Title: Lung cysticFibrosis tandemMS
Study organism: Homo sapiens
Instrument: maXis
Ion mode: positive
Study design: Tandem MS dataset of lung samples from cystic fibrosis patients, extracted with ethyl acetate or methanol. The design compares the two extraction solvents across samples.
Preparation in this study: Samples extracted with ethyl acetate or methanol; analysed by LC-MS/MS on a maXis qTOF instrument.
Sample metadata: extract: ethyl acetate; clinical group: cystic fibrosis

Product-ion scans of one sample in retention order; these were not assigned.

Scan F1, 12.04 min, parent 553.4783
551.3542/100  550.6251/26  551.6286/21  226.9538/11  287.1453/11  482.2683/9  425.2051/8  484.2897/7
550.7249/7  434.3073/7  142.0596/7  551.8344/7  350.0425/7  199.0908/7

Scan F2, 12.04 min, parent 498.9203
226.9506/100  158.9640/35  362.9302/15  456.3024/15  497.2373/14  455.3088/14  294.9374/12  175.0154/11
496.3858/11  227.9505/10  430.9596/10  268.9486/10  352.2084/10  303.1047/10

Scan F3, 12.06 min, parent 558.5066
352.9010/100  556.4692/67  389.3095/64  261.1821/56  362.9245/56  361.1247/55  123.1044/54  354.9221/52
501.4168/51  216.9206/50  275.0419/50  372.2370/49  467.5116/49  226.9526/48

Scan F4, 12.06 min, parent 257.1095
135.1508/100  239.1512/96  255.1248/93  189.0814/89  114.9830/81  167.9712/79  232.1971/75  166.8618/72
156.9174/68  167.0829/67

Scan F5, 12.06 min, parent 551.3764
481.2597/100  122.0955/71  482.2621/68  107.0460/64  549.3011/60  475.4307/54  127.0380/53  226.9492/51
266.2803/50  503.2495/50  479.2613/48  186.0815/47  129.9879/45  263.0793/45

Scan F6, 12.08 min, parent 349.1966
347.1442/100  346.9200/33  234.1507/32  322.9337/28  329.4011/28  322.7121/25  346.1607/21  226.0212/20

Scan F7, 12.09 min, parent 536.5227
518.4935/100  262.2521/93  519.4951/40  280.2620/30  500.4811/30  265.9620/28  263.2563/26  236.2358/15
264.2687/14  520.5040/14  250.2540/13  533.4742/10  501.4773/10  256.2620/8

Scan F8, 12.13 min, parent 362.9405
226.9501/100  158.9638/59  176.7886/10  361.2415/9  129.9877/9  112.9968/9  350.9924/9  180.0438/9
305.1657/9  361.3246/8  361.1501/8  210.9866/8  306.1583/7  360.3173/7

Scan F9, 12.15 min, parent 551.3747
549.3603/100  287.1452/86  226.9506/63  495.8102/57  291.2359/56  485.2881/52  548.6125/52  133.0886/51
142.9378/51  322.9690/51  429.4250/51  503.2447/50  236.9778/49  548.6451/49

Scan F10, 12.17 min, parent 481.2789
441.2916/100  479.3964/78  295.2015/66  349.9501/64  479.2720/61  297.1668/50  191.1773/48  208.9546/48
171.0641/46  217.1080/46  394.2635/45  442.2902/44  243.1118/43  342.9515/42

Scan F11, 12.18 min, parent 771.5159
226.9512/100  566.8911/69  498.8958/67  430.9191/58  634.8775/57  362.9264/55  158.9634/33  265.9588/31
393.8212/28  769.6753/27  165.9200/25  430.9687/25  769.4801/23  459.2380/22

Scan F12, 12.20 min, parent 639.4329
569.3124/100  431.9164/77  165.0133/50  637.3905/43  504.9567/40  230.1165/36  217.0995/35  283.2657/34
339.2932/34  420.8842/34  637.5676/34  636.5800/32  401.9250/32  488.4763/32

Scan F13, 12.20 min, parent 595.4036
525.2867/100  347.1760/70  265.9724/64  526.2913/52  226.9574/47  133.0912/46  129.9881/43  281.1735/41
158.9627/40  593.3683/40  451.9814/38  119.1569/37  511.3699/37  290.3274/36

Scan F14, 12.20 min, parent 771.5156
226.9500/100  430.9126/56  498.8993/49  566.8840/41  158.9621/35  634.8794/34  362.9217/30  769.5182/22
313.2704/21  198.0828/19  184.0682/18  565.5222/18  769.6024/18  768.8156/17

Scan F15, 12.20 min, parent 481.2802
441.2931/100  479.2447/97  442.2961/95  182.0950/94  356.2648/94  363.1812/78  155.0294/74  155.0665/74
213.0614/74  479.4604/73  228.9079/69  281.9413/68  284.2275/68  393.2101/68

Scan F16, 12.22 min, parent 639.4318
362.9259/100  569.3203/90  364.9271/70  227.9516/64  637.3904/55  570.3202/52  301.1829/48  129.0710/48
637.4933/47  363.9238/46  369.0852/44  122.1044/43  200.1348/43  226.9492/42

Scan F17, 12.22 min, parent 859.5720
857.2000/100  226.9519/65  294.9420/37  856.2166/33  855.2195/30  821.4630/21  189.0789/20  265.9650/20
270.9957/19  452.2180/19  395.2204/17  721.8501/17  771.5243/17  184.1031/17

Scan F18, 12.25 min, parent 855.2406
357.0681/100  371.0997/80  445.1206/67  356.0694/61  447.1195/61  372.1013/59  223.0616/55  355.0681/51
446.1190/49  505.1013/49  852.2492/47  266.9979/47  430.0871/47  225.0641/46

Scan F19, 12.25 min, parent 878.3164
541.1201/100  226.9552/93  467.1061/72  265.9627/61  542.1254/58  543.1254/53  359.0586/48  876.1793/44
433.0751/41  874.1817/39  815.5069/37  266.9660/33  300.0570/33  566.9076/31

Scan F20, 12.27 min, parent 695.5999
327.2273/100  391.2233/44  693.4644/33  369.3516/31  244.2204/24  107.0892/23  138.1391/23  452.4206/22
180.0441/21  311.2959/21  328.2264/21  175.1447/20  595.1519/20  343.2204/20

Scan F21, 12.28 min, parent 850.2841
355.0709/100  371.1005/98  445.1273/47  341.0108/38  372.1011/36  226.9520/35  808.0206/31  847.6671/30
449.1217/29  590.5016/27  266.9967/27  359.0200/26  713.4180/26  817.2081/25

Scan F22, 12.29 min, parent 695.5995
327.2322/100  370.3565/60  328.2271/44  159.1256/42  133.1070/39  147.1209/37  107.0851/36  173.1388/36
218.9261/36  450.4253/35  215.1803/34  284.9116/34  135.1217/33  137.1331/33

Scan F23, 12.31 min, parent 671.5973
669.5419/100  401.9374/48  668.5307/32  369.3492/30  265.9634/29  391.2515/26  669.4028/25  668.3964/22
287.1494/21  455.2988/20  667.5444/20  597.4211/19  605.5287/19  158.9644/19

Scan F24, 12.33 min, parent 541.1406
539.3080/100  319.1552/88  223.8997/78  505.0978/78  526.4849/72  221.0894/70  264.2575/69  376.3172/68
384.9298/68  223.0788/67  129.9835/65  506.1143/65  281.0554/63  232.9832/62

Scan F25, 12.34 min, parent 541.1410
283.0578/100  508.3011/91  481.2824/88  264.7665/84  303.0638/84  270.9890/82  283.0344/81  148.0692/79
207.1325/79  177.9547/78  345.3764/78  538.6264/76  229.0160/74  149.0537/72

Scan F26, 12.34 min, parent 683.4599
681.4836/100  129.9876/96  496.2761/94  617.3068/83  221.0923/71  239.0892/70  341.0188/70  225.0442/66
681.4087/65  618.4393/63  456.4116/62  681.2059/62  400.9798/61  680.6348/61

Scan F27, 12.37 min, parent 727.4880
685.4329/100  686.4385/39  226.9487/19  725.4182/11  687.4449/10  725.3845/9  686.4944/9  725.5990/8
529.5551/8  415.2024/8  125.9037/7  133.0819/7  646.3392/7  184.0679/6

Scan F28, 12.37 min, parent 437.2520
305.1002/100  435.1087/98  339.1342/97  434.2277/92  418.2565/82  435.2997/82  434.1341/79  251.1273/74
406.7089/74  236.0877/73  351.0974/71  202.7777/69  319.8983/68  371.1671/68

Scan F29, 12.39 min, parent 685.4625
683.4330/100  226.9509/11  683.5822/8  617.4282/7  682.5143/7  355.0677/7  147.0614/7  683.3470/6
359.0222/6  567.6242/6  317.2282/5  360.0219/5  430.1020/5  682.4356/5

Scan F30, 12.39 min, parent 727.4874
685.4336/100  686.4381/89  725.5437/16  687.4437/13  725.4944/11  723.5277/11  508.9788/8  325.0573/8
265.9696/8  656.6119/8  542.1321/7  470.3640/7  723.3954/7  213.0148/7
